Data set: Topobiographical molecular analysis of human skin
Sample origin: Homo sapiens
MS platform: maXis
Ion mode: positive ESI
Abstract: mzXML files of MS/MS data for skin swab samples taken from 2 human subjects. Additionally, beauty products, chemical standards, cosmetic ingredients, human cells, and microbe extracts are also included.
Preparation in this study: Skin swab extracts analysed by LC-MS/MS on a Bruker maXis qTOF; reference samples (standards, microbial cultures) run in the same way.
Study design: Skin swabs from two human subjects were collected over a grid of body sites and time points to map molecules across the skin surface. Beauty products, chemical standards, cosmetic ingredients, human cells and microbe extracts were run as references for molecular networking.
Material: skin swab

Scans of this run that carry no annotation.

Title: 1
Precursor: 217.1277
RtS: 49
peakList:
  105.031: 59
  106.040: 100
  116.040: 62
  123.083: 65
  126.076: 71
  126.975: 74
  134.036: 82
  137.059: 56
  143.104: 74
  144.099: 68
  147.010: 56
  157.131: 59
  174.122: 59
  181.102: 56
  184.100: 68
  194.943: 59
  195.043: 65
  196.055: 76
  197.005: 62
  199.062: 62
  200.075: 68
  206.062: 65

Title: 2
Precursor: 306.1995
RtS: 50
peakList:
  99.053: 7
  129.066: 7
  132.101: 41
  147.076: 100
  163.040: 9
  173.129: 13
  175.070: 78
  176.076: 20
  177.055: 7
  182.069: 7
  201.124: 12
  202.127: 8
  219.135: 71
  229.121: 7
  240.110: 8
  258.142: 13
  265.147: 8
  265.901: 8
  270.144: 15
  286.166: 9
  288.158: 21
  304.174: 8

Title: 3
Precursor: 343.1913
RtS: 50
peakList:
  101.993: 6
  105.033: 51
  115.089: 6
  139.075: 6
  146.061: 5
  158.976: 6
  163.075: 100
  164.075: 14
  190.961: 5
  207.054: 7
  256.022: 6
  261.018: 5
  264.977: 6
  273.179: 5
  285.285: 6
  298.041: 5
  299.299: 5
  302.015: 6
  317.172: 5
  325.060: 5
  328.218: 5

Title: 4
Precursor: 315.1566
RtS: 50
peakList:
  105.034: 33
  106.038: 5
  122.099: 3
  125.100: 3
  129.096: 3
  149.059: 100
  149.106: 3
  150.062: 15
  166.085: 4
  176.104: 3
  177.163: 4
  178.091: 4
  183.130: 4
  189.040: 3
  203.052: 3
  214.041: 4
  217.000: 4
  248.090: 4
  253.021: 3
  268.087: 4
  277.014: 3
  296.146: 3

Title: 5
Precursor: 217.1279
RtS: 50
peakList:
  109.067: 88
  113.061: 76
  127.011: 84
  128.862: 84
  141.094: 92
  151.109: 80
  154.031: 76
  156.098: 88
  160.988: 76
  165.097: 64
  176.931: 92
  184.098: 96
  187.931: 92
  197.100: 76
  199.098: 80
  202.103: 88
  215.140: 100

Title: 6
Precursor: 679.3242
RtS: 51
peakList:
  192.980: 4
  195.098: 4
  215.016: 4
  259.059: 4
  336.734: 4
  337.105: 67
  338.107: 12
  338.169: 4
  339.110: 4
  362.908: 4
  365.135: 100
  366.139: 45
  367.153: 6
  368.150: 4
  393.221: 4
  399.415: 5
  422.896: 4
  475.651: 4
  488.999: 4
  500.043: 4
  517.053: 4
  663.467: 4

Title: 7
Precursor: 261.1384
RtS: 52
peakList:
  103.135: 34
  109.100: 30
  130.046: 34
  131.108: 36
  132.103: 57
  133.118: 30
  136.083: 33
  149.128: 33
  158.064: 36
  165.130: 31
  175.063: 31
  177.052: 31
  197.129: 100
  203.984: 34
  205.039: 33
  207.140: 37
  209.081: 30
  224.137: 34
  242.912: 30
  243.133: 99
  245.139: 31
  251.074: 31

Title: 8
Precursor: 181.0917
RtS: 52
peakList:
  108.054: 25
  109.073: 37
  110.072: 29
  116.053: 26
  123.082: 41
  132.077: 29
  138.043: 36
  138.065: 100
  139.075: 59
  141.958: 58
  143.049: 26
  146.032: 32
  147.044: 49
  152.142: 26
  155.039: 32
  155.114: 43
  159.970: 26
  163.058: 28
  163.940: 26
  165.090: 33
  167.044: 34
  176.051: 42

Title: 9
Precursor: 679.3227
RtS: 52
peakList:
  211.000: 4
  247.114: 4
  336.303: 5
  337.104: 46
  338.106: 13
  339.104: 4
  365.135: 100
  366.143: 19
  367.149: 3
  391.036: 5
  395.100: 4
  501.997: 4
  563.935: 3
  640.828: 3

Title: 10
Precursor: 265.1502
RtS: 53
peakList:
  116.016: 12
  130.052: 4
  144.010: 14
  145.067: 10
  162.022: 100
  163.023: 5
  164.022: 4
  230.084: 3
  248.094: 30
  249.097: 6
  250.094: 4

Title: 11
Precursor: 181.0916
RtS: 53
peakList:
  97.069: 45
  97.110: 35
  97.966: 37
  98.958: 39
  105.029: 35
  106.034: 37
  108.052: 34
  110.066: 35
  117.057: 45
  118.942: 37
  121.971: 45
  122.055: 37
  123.044: 94
  133.080: 50
  136.910: 35
  138.066: 100
  139.071: 40
  146.058: 47
  153.063: 45
  156.021: 44
  159.967: 37
  163.062: 53

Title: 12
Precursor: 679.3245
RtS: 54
peakList:
  129.108: 3
  132.057: 3
  149.060: 4
  271.025: 4
  303.073: 4
  309.087: 4
  337.103: 48
  338.110: 12
  340.099: 4
  345.158: 4
  365.134: 100
  365.446: 4
  366.138: 22
  367.148: 9
  485.090: 4
  510.514: 4
  552.558: 3
  561.030: 3
  571.087: 4
  576.191: 3
  600.125: 4

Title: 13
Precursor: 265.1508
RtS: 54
peakList:
  116.016: 12
  144.010: 14
  145.015: 3
  145.067: 9
  162.022: 100
  163.024: 5
  164.019: 3
  248.095: 35
  249.098: 5

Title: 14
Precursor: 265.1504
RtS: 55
peakList:
  116.016: 11
  130.048: 4
  144.011: 20
  145.067: 10
  162.022: 100
  163.023: 9
  164.017: 6
  248.094: 34
  249.100: 6

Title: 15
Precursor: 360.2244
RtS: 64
peakList:
  105.033: 36
  106.041: 5
  138.040: 3
  156.999: 3
  163.075: 100
  164.077: 13
  200.014: 4
  204.083: 4
  205.050: 4
  219.032: 4
  225.122: 3
  227.078: 4
  325.881: 4
  346.061: 4

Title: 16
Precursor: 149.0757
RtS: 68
peakList:
  96.035: 8
  105.033: 100
  106.036: 14
  110.012: 9
  113.063: 6
  114.090: 7
  121.022: 9
  125.040: 6
  131.092: 6
  131.999: 13
  140.021: 8
  147.067: 8

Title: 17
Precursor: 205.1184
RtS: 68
peakList:
  91.055: 5
  105.031: 6
  115.053: 9
  117.057: 21
  118.064: 16
  125.096: 5
  130.066: 11
  132.087: 10
  141.087: 5
  143.074: 15
  144.083: 14
  145.080: 5
  145.929: 5
  146.059: 33
  159.093: 7
  170.059: 13
  187.033: 6
  188.070: 100
  189.072: 29
  189.124: 7
  197.016: 7
  201.047: 6

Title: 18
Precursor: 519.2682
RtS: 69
peakList:
  117.059: 6
  118.066: 15
  132.080: 5
  142.064: 4
  143.068: 4
  144.082: 12
  145.080: 5
  146.061: 45
  147.062: 4
  159.092: 5
  160.060: 5
  161.076: 4
  166.175: 4
  188.069: 92
  189.074: 13
  198.115: 5
  205.097: 100
  206.100: 21
  225.040: 5
  309.035: 4
  311.262: 5
  348.139: 4

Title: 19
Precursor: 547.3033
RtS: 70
peakList:
  105.037: 4
  115.056: 4
  118.064: 13
  144.081: 12
  144.986: 3
  145.080: 6
  146.060: 48
  159.091: 13
  170.060: 4
  179.040: 4
  188.070: 88
  189.072: 14
  205.098: 100
  206.100: 18
  219.014: 4
  229.078: 4
  233.080: 6
  246.012: 4
  337.106: 23
  338.108: 6
  365.136: 5
  410.953: 4

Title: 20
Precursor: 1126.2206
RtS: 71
peakList:
  117.057: 6
  132.080: 6
  144.078: 7
  146.060: 14
  147.060: 6
  159.093: 12
  188.072: 83
  189.072: 16
  190.081: 6
  205.097: 100
  206.098: 12
  207.102: 6
  476.545: 5
  483.008: 5
  677.967: 9
  697.178: 7
  720.153: 8
  812.990: 6
  819.591: 5
  875.326: 5
  922.009: 45
  923.006: 13

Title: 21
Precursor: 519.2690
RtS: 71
peakList:
  105.034: 5
  107.924: 5
  115.053: 4
  117.070: 4
  118.065: 13
  132.079: 8
  144.079: 10
  145.083: 11
  146.060: 50
  147.063: 10
  159.093: 13
  160.094: 4
  161.081: 4
  170.060: 6
  188.071: 93
  189.074: 10
  190.074: 4
  205.098: 100
  206.100: 12
  285.054: 4
  337.108: 7
  486.256: 4

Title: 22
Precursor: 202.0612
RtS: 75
peakList:
  108.044: 5
  116.956: 5
  118.066: 16
  120.012: 5
  127.058: 6
  132.079: 8
  136.016: 7
  142.063: 9
  143.077: 5
  144.080: 10
  146.057: 34
  158.082: 6
  158.968: 6
  159.091: 10
  167.086: 6
  170.061: 9
  177.037: 6
  185.124: 6
  186.088: 6
  186.957: 5
  188.070: 100
  200.082: 6

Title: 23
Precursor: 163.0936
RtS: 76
peakList:
  95.049: 9
  97.990: 6
  105.034: 100
  106.038: 6
  107.038: 6
  107.071: 6
  119.049: 20
  120.051: 6
  121.066: 7
  123.042: 49
  125.985: 7
  130.043: 7
  131.039: 7
  133.043: 6
  136.081: 6
  137.077: 6
  138.025: 7
  142.100: 7
  143.002: 8
  147.043: 16
  151.068: 8
  154.031: 6

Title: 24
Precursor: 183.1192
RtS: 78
peakList:
  97.968: 100
  107.050: 22
  111.009: 23
  118.049: 28
  121.066: 22
  121.105: 29
  123.043: 40
  125.061: 23
  126.964: 22
  137.058: 49
  141.094: 22
  141.961: 97
  147.042: 23
  149.063: 25
  155.069: 24
  160.972: 24
  161.947: 23
  163.074: 22
  164.031: 23
  165.057: 47
  165.089: 32
  169.050: 24

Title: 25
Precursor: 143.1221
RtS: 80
peakList:
  91.031: 7
  92.060: 5
  97.101: 11
  97.992: 6
  99.079: 7
  99.109: 6
  100.043: 6
  101.061: 5
  104.008: 5
  105.069: 8
  107.086: 68
  108.088: 4
  109.038: 6
  118.047: 10
  123.038: 9
  125.096: 100
  126.102: 9
  126.982: 5
  127.050: 4
  127.076: 5
  132.038: 8
  141.113: 5

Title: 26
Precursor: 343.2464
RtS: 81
peakList:
  105.034: 24
  143.104: 5
  163.075: 45
  164.076: 13
  183.099: 100
  184.103: 11
  208.056: 3
  229.123: 3

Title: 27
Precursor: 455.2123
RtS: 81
peakList:
  118.034: 18
  140.047: 7
  147.060: 8
  149.070: 8
  163.065: 6
  177.030: 15
  177.950: 6
  183.041: 7
  183.095: 6
  192.125: 6
  229.116: 10
  255.040: 6
  261.124: 6
  285.080: 8
  291.085: 12
  325.099: 100
  326.097: 20
  327.097: 19
  337.102: 7
  339.029: 7
  437.150: 23
  438.148: 16

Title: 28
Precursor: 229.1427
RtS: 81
peakList:
  105.033: 7
  109.100: 5
  111.047: 5
  116.071: 9
  118.059: 5
  118.086: 22
  119.086: 5
  125.064: 5
  149.060: 8
  150.065: 11
  155.120: 7
  161.045: 5
  165.072: 5
  172.106: 5
  180.001: 5
  180.092: 7
  183.112: 100
  184.119: 8
  186.957: 8
  193.157: 5
  209.070: 7
  211.112: 8

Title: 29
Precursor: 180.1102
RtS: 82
peakList:
  97.968: 22
  111.977: 15
  118.046: 20
  119.014: 15
  119.070: 14
  119.086: 16
  125.101: 18
  128.941: 15
  135.011: 16
  139.019: 16
  141.958: 27
  143.106: 52
  144.058: 16
  144.113: 14
  145.108: 15
  159.031: 27
  159.093: 14
  159.968: 15
  162.003: 14
  171.084: 100
  172.085: 18
  173.085: 31

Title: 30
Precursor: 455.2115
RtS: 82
peakList:
  118.032: 5
  130.051: 9
  131.044: 4
  147.059: 7
  149.077: 7
  163.074: 7
  165.049: 5
  177.031: 9
  205.025: 5
  224.044: 4
  225.102: 7
  229.084: 6
  229.120: 13
  230.117: 7
  295.202: 5
  297.042: 11
  324.991: 5
  325.100: 100
  326.101: 20
  327.098: 22
  437.147: 9
  439.143: 7
